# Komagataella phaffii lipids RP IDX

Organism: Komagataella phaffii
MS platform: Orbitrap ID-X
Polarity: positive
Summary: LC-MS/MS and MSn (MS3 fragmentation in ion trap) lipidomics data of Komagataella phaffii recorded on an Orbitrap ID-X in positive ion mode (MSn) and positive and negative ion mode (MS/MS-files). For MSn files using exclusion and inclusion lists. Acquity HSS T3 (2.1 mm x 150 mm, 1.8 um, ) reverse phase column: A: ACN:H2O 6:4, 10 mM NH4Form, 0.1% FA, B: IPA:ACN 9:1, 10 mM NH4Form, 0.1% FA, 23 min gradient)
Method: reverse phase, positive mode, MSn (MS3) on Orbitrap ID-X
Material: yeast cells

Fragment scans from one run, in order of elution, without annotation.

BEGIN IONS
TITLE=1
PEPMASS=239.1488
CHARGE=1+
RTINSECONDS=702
89.022 100
95.048 5
109.025 9
119.041 6
133.080 59
142.153 11
151.042 7
END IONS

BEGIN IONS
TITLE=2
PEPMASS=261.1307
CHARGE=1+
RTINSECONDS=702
113.955 37
137.033 49
147.073 28
155.011 30
162.874 33
220.229 100
243.290 85
END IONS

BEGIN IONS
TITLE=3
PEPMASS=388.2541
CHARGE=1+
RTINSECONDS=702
70.991 13
89.034 76
101.012 6
111.060 37
123.874 8
129.032 76
133.039 100
147.012 67
177.105 47
240.843 7
257.789 6
371.150 66
371.666 11
372.048 10
END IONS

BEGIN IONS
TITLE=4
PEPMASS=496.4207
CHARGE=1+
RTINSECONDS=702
87.011 11
89.087 48
90.990 5
133.123 73
167.896 10
177.068 10
197.096 9
211.078 8
217.068 16
246.870 8
256.954 8
271.004 29
283.212 100
292.979 12
300.148 6
327.007 8
360.867 7
375.320 24
443.531 23
479.111 25
END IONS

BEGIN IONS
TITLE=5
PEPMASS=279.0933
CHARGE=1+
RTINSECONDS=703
56.947 9
144.872 7
149.056 51
167.144 31
177.846 9
195.006 59
195.947 6
201.057 12
218.820 14
219.259 26
223.007 100
233.089 6
251.021 63
END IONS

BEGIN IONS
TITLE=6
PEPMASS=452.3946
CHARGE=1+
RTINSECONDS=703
88.995 34
105.084 8
111.898 3
133.153 35
154.807 5
163.002 5
176.944 8
178.797 6
213.015 5
226.970 17
239.139 100
255.045 12
257.188 7
257.952 4
270.816 13
317.119 8
408.055 5
435.152 7
435.516 10
END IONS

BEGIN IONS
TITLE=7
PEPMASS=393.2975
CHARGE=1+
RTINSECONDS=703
189.013 10
195.076 100
208.830 8
258.878 4
275.070 4
376.434 6
END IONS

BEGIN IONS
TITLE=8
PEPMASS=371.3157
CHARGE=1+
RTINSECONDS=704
70.989 23
85.062 2
101.113 21
111.033 94
128.943 100
133.010 10
140.151 3
147.025 67
219.006 6
227.250 4
245.128 4
247.286 3
259.233 5
268.133 7
284.886 6
293.050 4
339.014 2
END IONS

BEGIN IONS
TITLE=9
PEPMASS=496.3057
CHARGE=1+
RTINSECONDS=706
86.933 4
89.007 28
129.092 5
133.093 28
169.022 5
177.091 7
209.060 12
240.201 3
246.763 3
271.195 23
282.763 5
283.140 100
284.042 5
375.094 11
375.400 5
408.952 6
479.153 27
END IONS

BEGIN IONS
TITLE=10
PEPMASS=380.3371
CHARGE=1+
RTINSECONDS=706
89.039 28
107.015 6
107.916 4
150.999 11
158.802 5
176.994 7
195.111 100
195.823 8
198.953 4
226.997 5
244.934 7
256.212 6
283.952 6
285.311 10
292.174 8
344.928 4
363.096 6
363.419 10
END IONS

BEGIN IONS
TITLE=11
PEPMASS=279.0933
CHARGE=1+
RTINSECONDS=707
61.922 6
149.023 9
174.956 5
179.155 7
189.228 6
209.026 6
217.151 6
229.875 6
251.070 13
279.093 100
END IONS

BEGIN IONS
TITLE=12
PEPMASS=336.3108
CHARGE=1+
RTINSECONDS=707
80.899 5
89.040 35
107.096 3
123.062 5
133.054 11
151.018 100
180.097 2
206.882 3
226.860 2
250.943 2
294.951 4
319.086 3
END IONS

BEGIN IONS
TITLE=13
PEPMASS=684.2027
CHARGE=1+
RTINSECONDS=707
175.216 6
177.015 5
224.937 6
235.739 8
242.862 6
284.922 6
298.797 6
341.184 16
355.117 39
359.034 43
381.268 5
411.793 11
419.182 16
428.997 100
480.564 6
480.891 4
564.533 4
END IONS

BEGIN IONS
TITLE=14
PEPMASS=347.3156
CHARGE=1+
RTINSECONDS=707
71.043 100
81.009 26
89.017 55
135.073 42
150.817 63
221.097 70
251.974 42
278.811 38
290.990 44
329.397 36
END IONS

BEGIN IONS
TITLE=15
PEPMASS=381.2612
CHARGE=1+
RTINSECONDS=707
89.047 35
133.061 36
177.108 10
177.963 27
195.150 100
196.231 14
244.085 28
252.272 16
267.169 13
284.938 9
299.024 15
321.072 12
353.149 16
363.413 51
363.849 3
364.206 79
END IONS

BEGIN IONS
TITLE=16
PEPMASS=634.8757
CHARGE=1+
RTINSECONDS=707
90.928 12
132.995 3
158.860 17
227.010 100
258.950 2
294.911 7
362.893 17
430.758 11
END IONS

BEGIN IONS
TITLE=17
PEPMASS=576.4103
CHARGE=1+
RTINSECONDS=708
89.112 35
133.090 87
164.877 22
173.025 15
177.030 54
180.198 15
214.213 15
232.993 30
235.016 14
247.228 25
254.731 12
270.890 19
276.927 8
277.289 100
304.942 34
420.832 20
447.243 38
469.270 11
475.785 16
532.298 31
559.251 91
559.616 41
560.039 19
END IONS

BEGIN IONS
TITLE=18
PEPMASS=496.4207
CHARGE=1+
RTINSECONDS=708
86.896 3
89.054 21
105.052 10
111.065 4
120.926 3
133.050 24
142.872 3
152.054 3
177.087 10
205.885 3
217.104 4
239.025 5
271.081 12
279.244 3
283.218 100
319.364 2
375.144 10
433.367 2
436.517 2
441.319 2
461.158 3
464.966 3
479.244 6
479.551 10
END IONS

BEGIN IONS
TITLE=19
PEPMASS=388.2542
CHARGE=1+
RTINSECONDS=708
71.045 9
88.987 47
101.074 12
111.072 74
129.045 100
132.900 13
146.949 75
195.016 8
241.097 11
259.300 30
283.102 6
320.716 9
344.005 7
371.233 49
END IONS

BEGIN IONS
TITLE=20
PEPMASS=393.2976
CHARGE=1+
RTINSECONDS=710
70.899 3
80.937 4
85.113 6
89.017 32
106.986 6
123.004 9
133.101 41
173.034 4
177.196 3
185.029 5
195.119 100
196.188 4
209.172 2
219.001 3
257.087 3
273.020 2
301.727 7
302.262 3
309.802 5
342.335 2
377.287 31
END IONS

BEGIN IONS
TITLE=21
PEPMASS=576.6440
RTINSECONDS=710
78.996 7
83.115 8
86.070 6
93.058 3
108.096 3
111.127 7
119.098 9
133.124 18
134.132 4
135.115 3
136.942 3
147.048 28
165.023 7
175.018 4
203.152 3
205.841 3
217.134 4
218.145 4
259.173 21
264.293 5
276.208 100
277.227 12
277.698 4
294.247 15
295.099 4
408.302 5
476.505 6
484.565 3
END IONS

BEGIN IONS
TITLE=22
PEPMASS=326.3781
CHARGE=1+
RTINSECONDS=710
153.014 2
183.072 35
184.185 4
185.811 2
187.089 7
191.020 2
197.047 2
203.050 5
214.992 3
228.198 2
232.844 5
247.075 2
250.951 8
252.217 3
258.908 6
266.278 2
267.056 4
273.048 2
279.052 4
280.036 12
281.170 4
281.818 3
291.163 3
308.025 3
308.348 2
309.185 25
318.096 2
326.378 100
END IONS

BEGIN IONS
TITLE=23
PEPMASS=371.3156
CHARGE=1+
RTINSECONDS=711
73.029 4
111.013 70
129.030 100
147.087 38
147.825 3
284.975 9
308.233 3
329.031 2
353.200 3
355.100 6
END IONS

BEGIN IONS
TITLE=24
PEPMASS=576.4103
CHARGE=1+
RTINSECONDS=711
87.001 23
89.106 46
112.975 15
132.981 16
176.971 16
221.058 22
226.927 15
233.122 49
235.046 13
236.858 22
275.239 23
277.219 100
279.336 14
303.033 29
304.268 13
338.653 21
345.081 13
359.082 15
440.772 18
518.666 9
548.383 11
559.406 89
560.466 41
END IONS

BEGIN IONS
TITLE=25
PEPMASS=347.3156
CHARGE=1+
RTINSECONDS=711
71.084 56
90.870 52
177.043 85
294.123 100
300.765 74
END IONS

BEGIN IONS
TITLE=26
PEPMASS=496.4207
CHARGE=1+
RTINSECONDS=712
74.042 2
89.001 15
105.072 12
133.066 25
174.979 3
177.130 13
183.224 4
195.107 8
224.165 6
269.161 5
271.209 4
283.142 100
329.969 4
349.281 9
421.516 4
438.059 4
454.882 2
479.024 10
479.451 10
END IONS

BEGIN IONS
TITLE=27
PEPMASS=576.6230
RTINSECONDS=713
73.976 4
82.937 10
86.033 3
93.027 5
93.934 3
96.071 5
105.026 17
107.098 3
114.103 5
119.107 11
124.950 5
132.995 6
146.947 12
148.126 3
163.087 3
165.035 5
167.107 5
203.138 4
212.156 4
233.137 4
258.976 7
259.277 14
265.247 3
276.317 100
277.160 7
277.806 6
294.249 21
294.809 4
END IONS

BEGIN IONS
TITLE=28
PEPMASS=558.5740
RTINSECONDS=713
146.997 3
259.201 13
276.288 100
277.242 22
277.780 3
END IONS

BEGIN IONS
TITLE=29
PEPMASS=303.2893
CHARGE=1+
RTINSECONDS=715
71.005 100
113.144 25
114.066 21
123.103 37
164.131 42
168.066 31
174.129 24
183.057 63
202.843 31
239.084 30
261.140 42
END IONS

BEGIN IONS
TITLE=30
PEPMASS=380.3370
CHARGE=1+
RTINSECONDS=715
89.072 86
91.022 17
107.012 6
107.910 8
129.996 12
133.104 76
175.996 24
176.793 5
195.051 100
214.251 7
226.770 17
231.212 14
239.073 6
243.916 17
312.941 19
343.973 6
345.314 10
362.882 14
363.203 22
END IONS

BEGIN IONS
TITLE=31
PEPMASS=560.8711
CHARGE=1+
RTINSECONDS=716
87.005 2
91.006 7
158.871 2
220.985 33
221.994 3
227.932 3
245.028 4
248.770 4
282.057 3
288.922 100
294.707 5
298.899 3
311.763 5
357.081 35
380.948 3
386.423 3
388.051 3
424.821 6
425.455 6
433.697 3
493.338 4
500.358 2
511.407 5
515.398 5
525.278 6
525.640 2
532.917 6
543.633 3
END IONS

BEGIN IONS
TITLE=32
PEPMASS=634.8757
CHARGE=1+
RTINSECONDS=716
90.997 8
159.059 8
226.063 4
226.965 100
294.982 10
337.349 2
362.141 5
362.694 4
363.038 18
430.736 11
431.172 6
599.444 2
617.386 3
END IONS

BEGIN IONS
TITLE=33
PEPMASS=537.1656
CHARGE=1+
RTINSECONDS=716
148.919 37
150.102 16
151.029 18
169.081 30
223.914 22
225.770 16
280.877 18
281.993 91
283.036 73
283.893 58
286.039 22
294.860 15
299.049 52
300.018 60
301.004 100
301.937 47
307.976 24
345.881 63
359.958 14
362.142 35
415.993 21
417.065 20
417.659 31
418.245 29
505.882 73
506.291 67
506.784 17
522.180 72
END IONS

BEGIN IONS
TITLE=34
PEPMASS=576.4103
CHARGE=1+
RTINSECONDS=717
105.086 19
130.932 18
132.835 79
165.036 52
176.841 26
209.065 27
213.217 27
233.094 21
259.081 28
265.126 38
277.077 100
299.081 47
305.075 52
321.165 17
344.931 15
359.185 23
439.945 32
447.025 97
479.922 34
531.277 21
559.299 71
END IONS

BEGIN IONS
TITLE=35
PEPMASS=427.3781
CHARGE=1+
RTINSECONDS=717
85.087 100
96.963 27
99.061 31
101.096 38
106.936 23
111.033 56
128.857 13
139.155 24
184.918 32
203.215 88
208.209 26
239.213 24
269.025 73
288.954 37
386.343 19
END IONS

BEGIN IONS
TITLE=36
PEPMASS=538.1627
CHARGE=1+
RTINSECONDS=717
149.065 27
150.100 9
151.000 13
166.925 5
221.060 11
223.097 15
281.008 39
282.111 22
283.072 57
297.011 5
299.028 62
299.937 27
300.366 21
301.034 89
341.957 4
342.981 5
345.265 6
345.899 5
346.964 15
358.854 5
360.890 8
361.250 6
415.003 9
416.101 8
416.823 8
417.142 79
505.055 100
521.126 51
END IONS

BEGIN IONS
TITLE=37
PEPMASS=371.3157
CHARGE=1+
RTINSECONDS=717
101.018 23
111.035 59
129.050 100
130.098 2
131.029 5
142.989 3
147.057 39
235.064 3
244.846 3
257.955 2
268.255 7
284.887 6
285.988 2
353.208 3
354.826 6
355.223 9
END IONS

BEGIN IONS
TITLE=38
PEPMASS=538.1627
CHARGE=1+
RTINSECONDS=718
79.066 2
167.055 6
172.912 2
223.063 4
239.095 3
241.093 3
281.051 37
282.051 16
283.049 50
299.062 12
300.062 3
301.059 16
323.080 2
361.025 7
415.037 5
416.038 3
417.035 32
422.119 2
443.021 2
448.291 2
486.939 2
504.108 4
505.106 100
508.342 2
521.137 54
524.202 2
538.163 47
END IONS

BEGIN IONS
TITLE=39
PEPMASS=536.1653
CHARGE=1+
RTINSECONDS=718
149.045 3
167.055 7
221.084 3
223.063 4
239.095 6
281.051 44
297.082 5
299.062 100
359.029 10
415.037 27
503.108 87
519.139 47
536.165 37
END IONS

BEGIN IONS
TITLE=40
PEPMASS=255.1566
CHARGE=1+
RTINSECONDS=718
70.927 31
83.004 42
95.067 28
101.055 20
111.136 29
114.907 15
122.853 24
125.042 20
134.988 15
137.025 15
145.047 15
150.872 31
153.000 34
163.062 32
171.092 19
174.074 13
177.089 45
178.059 14
181.193 16
185.229 42
186.827 100
191.237 19
195.892 21
213.198 26
219.236 39
237.135 55
END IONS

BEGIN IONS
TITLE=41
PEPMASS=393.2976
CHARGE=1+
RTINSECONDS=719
102.989 4
132.990 29
177.194 6
195.119 100
227.057 4
325.783 5
350.224 6
377.390 11
378.849 6
END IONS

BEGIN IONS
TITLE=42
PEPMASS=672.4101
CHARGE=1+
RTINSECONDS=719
251.059 2
269.067 5
373.199 3
419.152 3
420.780 3
459.181 3
463.347 3
507.357 2
523.394 4
536.326 2
536.881 5
551.438 17
558.606 2
577.166 2
595.023 3
604.957 7
611.377 2
628.015 4
637.407 5
654.316 4
655.143 12
655.492 100
656.680 3
END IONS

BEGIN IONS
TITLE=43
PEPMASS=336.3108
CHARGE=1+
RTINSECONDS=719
81.006 7
85.040 12
88.961 58
132.889 5
147.184 12
150.950 100
156.923 7
171.026 8
185.146 10
199.900 16
260.963 6
277.232 15
319.310 45
END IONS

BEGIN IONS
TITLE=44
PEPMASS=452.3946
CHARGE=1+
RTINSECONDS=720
83.117 16
88.970 28
105.065 16
111.896 8
116.905 8
133.033 56
149.040 8
154.909 14
159.073 11
165.135 18
177.207 12
198.966 6
216.963 15
227.154 43
239.214 100
239.837 18
241.040 11
248.876 22
255.239 15
260.953 7
316.961 13
326.962 12
331.112 13
379.368 5
434.953 14
435.330 38
END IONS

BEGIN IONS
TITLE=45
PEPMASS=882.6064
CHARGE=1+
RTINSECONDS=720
95.009 8
160.102 7
225.235 11
226.827 7
243.070 5
342.321 4
379.985 6
464.145 4
475.196 5
526.552 10
594.946 8
605.230 9
605.640 100
606.188 4
695.715 7
742.902 5
END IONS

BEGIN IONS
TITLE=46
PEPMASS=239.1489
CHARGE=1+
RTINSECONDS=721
58.991 3
71.049 12
89.092 100
91.016 6
95.124 15
119.004 3
122.972 6
133.147 44
151.190 4
161.011 7
164.933 4
177.209 9
202.930 8
221.060 6
END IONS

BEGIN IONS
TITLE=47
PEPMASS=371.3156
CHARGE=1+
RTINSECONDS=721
70.955 6
73.060 2
101.037 20
111.020 48
129.106 100
146.921 53
227.838 3
284.923 10
312.080 3
324.846 2
354.896 3
END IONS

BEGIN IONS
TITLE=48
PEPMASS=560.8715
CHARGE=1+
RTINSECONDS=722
173.224 4
185.084 9
217.269 5
219.049 5
220.760 24
235.292 5
288.823 100
313.051 8
357.161 8
446.941 11
END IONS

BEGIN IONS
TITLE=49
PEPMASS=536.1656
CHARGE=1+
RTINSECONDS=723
149.045 3
167.055 7
221.084 3
223.064 3
239.095 8
281.051 45
297.082 4
299.062 100
359.028 10
415.037 31
503.107 92
519.138 44
536.165 39
END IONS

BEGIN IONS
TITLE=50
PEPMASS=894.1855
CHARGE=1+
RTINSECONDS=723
230.994 10
235.035 20
244.814 13
253.183 10
269.159 15
281.130 14
284.899 24
287.129 16
355.102 100
371.164 21
415.075 8
418.143 11
418.671 5
697.056 10
END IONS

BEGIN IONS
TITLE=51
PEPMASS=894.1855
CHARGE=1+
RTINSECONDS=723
172.948 49
184.938 55
224.117 55
267.777 58
304.354 64
355.070 91
371.101 100
391.168 62
406.906 65
441.144 86
769.146 65
END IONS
